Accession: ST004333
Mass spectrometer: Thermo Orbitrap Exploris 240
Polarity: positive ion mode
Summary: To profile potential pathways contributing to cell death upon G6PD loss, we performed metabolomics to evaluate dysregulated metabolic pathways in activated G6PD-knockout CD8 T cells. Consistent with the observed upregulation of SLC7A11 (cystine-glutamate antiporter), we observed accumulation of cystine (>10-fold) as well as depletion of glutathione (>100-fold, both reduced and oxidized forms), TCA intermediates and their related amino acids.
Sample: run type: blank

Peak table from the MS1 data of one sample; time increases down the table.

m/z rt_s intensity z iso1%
544.817 883 5.3e3 - -
202.180 885 5.8e4 - -
202.073 885 1.0e4 - -
315.253 885 7.6e3 - -
199.133 885 7.2e3 - -
142.086 885 6.4e3 - -
293.196 885 5.3e3 - -
426.847 886 1.7e4 - -
403.869 886 1.3e4 - -
184.045 886 5.5e3 - -
310.235 888 8.7e3 - -
292.284 888 5.5e3 - -
404.865 890 5.2e4 - -
504.824 890 1.5e4 - -
281.158 890 5.9e3 - -
229.050 890 5.5e3 - -
428.902 890 5.5e3 - -
250.191 891 1.4e4 - -
680.481 891 6.9e3 - -
172.169 891 6.5e3 - -
508.839 891 6.3e3 - -
513.419 891 6.0e3 - -
279.093 891 5.2e3 - -
164.091 891 5.1e3 - -
452.322 893 7.2e3 - -
547.404 893 7.1e3 - -
197.117 893 5.6e3 - -
439.382 893 5.4e3 - -
249.206 893 5.1e3 - -
358.960 894 8.9e3 - -
227.164 894 8.1e3 - -
381.894 894 6.3e3 - -
263.038 894 5.9e3 - -
326.196 894 5.6e3 - -
196.118 894 4.9e3 - -
324.899 896 3.2e4 - -
238.180 896 2.1e4 - -
317.288 896 1.8e4 - -
212.128 896 1.3e4 - -
244.263 896 8.5e3 - -
323.903 896 8.4e3 - -
184.169 896 6.8e3 - -
187.096 896 6.8e3 - -
246.921 898 1.2e4 - -
469.393 898 5.5e3 - -
274.201 898 5.2e3 - -
399.358 899 7.0e3 - -
422.833 899 6.8e3 - -
175.119 899 6.3e3 - -
366.946 901 9.2e3 - -
129.052 901 6.7e3 - -
182.117 901 5.6e3 - -
234.918 902 1.0e4 - -
366.880 902 8.0e3 - -
214.143 902 5.5e3 - -
262.165 902 5.0e3 - -
617.180 904 1.0e4 - -
442.898 904 6.0e3 - -
438.836 904 5.8e3 - -
580.297 906 5.3e3 - -
402.905 907 8.8e3 - -
444.923 907 7.1e3 - -
402.876 909 3.2e4 - -
320.928 909 8.8e3 - -
446.912 909 7.6e3 - -
221.925 909 6.4e3 - -
203.183 909 5.4e3 - -
300.928 909 5.2e3 - -
141.091 909 5.2e3 - -
264.954 909 5.1e3 - -
582.802 911 6.6e3 - -
468.894 911 5.9e3 2 80
428.902 911 5.6e3 - -
123.091 911 5.1e3 - -
699.256 911 4.7e3 - -
322.939 912 7.1e3 - -
344.921 914 7.2e3 - -
279.093 914 5.6e3 - -
342.975 915 6.6e3 - -
293.196 915 6.0e3 - -
422.941 917 1.8e4 - -
424.901 917 8.0e3 - -
327.201 917 5.5e3 - -
484.868 917 5.5e3 - -
462.872 920 6.4e3 - -
513.419 920 5.6e3 - -
318.968 922 1.9e4 - -
344.964 922 1.7e4 - -
401.880 922 7.8e3 - -
560.820 922 6.0e3 - -
484.897 922 5.3e3 - -
564.834 922 4.8e3 - -
380.894 924 4.1e4 - -
360.858 924 2.8e4 - -
458.872 924 1.3e4 - -
202.084 924 7.8e3 - -
480.854 924 7.7e3 - -
500.919 924 6.3e3 - -
507.281 924 5.0e3 - -
405.865 925 5.7e3 - -
302.917 927 4.2e4 - -
482.842 927 2.0e4 - -
382.949 927 9.4e3 - -
542.839 927 6.0e3 - -
131.070 927 5.7e3 - -
586.816 927 5.3e3 - -
338.847 927 4.4e3 - -
384.895 929 1.8e4 - -
502.879 930 5.9e3 - -
230.175 930 5.2e3 - -
199.133 930 4.9e3 - -
398.905 932 1.0e4 - -
300.957 932 8.1e3 - -
564.359 932 5.8e3 - -
506.879 932 5.1e3 - -
119.128 934 3.7e4 - -
162.009 934 1.1e4 - -
379.898 934 1.1e4 - -
502.907 935 5.9e3 - -
304.971 937 8.7e3 - -
538.838 939 7.7e3 - -
384.938 939 7.2e3 - -
357.916 939 6.5e3 - -
507.281 939 5.0e3 - -
500.792 940 7.0e3 - -
224.940 940 6.6e3 - -
164.007 942 6.1e3 - -
580.758 942 5.4e3 - -
424.930 945 1.2e4 - -
279.939 945 7.6e3 - -
338.848 945 5.0e3 - -
326.196 945 4.7e3 - -
398.934 947 1.7e4 - -
462.850 948 2.6e4 - -
304.906 948 1.2e4 - -
222.980 950 4.8e4 - -
380.923 950 1.9e4 - -
202.072 950 8.8e3 - -
377.928 950 6.7e3 - -
496.819 950 6.0e3 - -
562.838 951 9.7e3 - -
464.904 951 5.0e3 - -
522.817 953 8.5e3 - -
442.879 953 7.6e3 - -
255.232 953 5.6e3 - -
449.337 954 1.9e4 - -
400.923 954 1.9e4 - -
256.899 954 1.4e4 - -
396.832 954 1.3e4 - -
183.061 954 1.3e4 - -
403.232 954 8.8e3 - -
359.905 954 7.1e3 - -
199.133 954 7.1e3 - -
461.852 954 6.7e3 - -
123.091 954 6.5e3 - -
196.133 954 6.0e3 - -
125.107 954 5.7e3 - -
221.153 954 5.6e3 - -
179.019 954 5.3e3 - -
294.884 954 5.2e3 - -
354.875 954 5.0e3 - -
327.201 954 4.9e3 - -
302.946 956 4.8e4 - -
420.897 956 1.5e4 - -
676.753 956 9.7e3 - -
460.890 956 9.2e3 - -
494.809 956 8.6e3 - -
362.913 956 8.0e3 - -
357.958 956 7.2e3 - -
682.750 956 7.1e3 - -
333.921 956 6.9e3 - -
218.984 956 6.7e3 - -
338.876 956 6.6e3 - -
493.854 956 6.6e3 - -
318.920 956 6.1e3 - -
201.997 956 5.6e3 - -
558.867 956 5.5e3 - -
280.964 957 1.0e5 - -
353.921 957 5.3e4 - -
296.920 957 1.4e4 - -
202.073 957 9.0e3 - -
374.850 957 7.5e3 - -
374.338 957 7.1e3 - -
439.872 957 6.4e3 - -
275.934 957 6.3e3 - -
438.908 957 6.1e3 - -
319.267 957 5.8e3 - -
422.857 957 5.7e3 - -
249.206 957 5.6e3 - -
656.778 957 5.6e3 - -
358.876 959 5.0e4 - -
336.894 959 4.4e4 - -
524.805 959 2.0e4 - -
378.941 959 1.2e4 - -
461.358 959 1.1e4 - -
202.084 959 7.6e3 - -
578.776 959 7.6e3 - -
617.827 959 7.0e3 - -
540.856 959 7.0e3 - -
600.802 959 6.9e3 - -
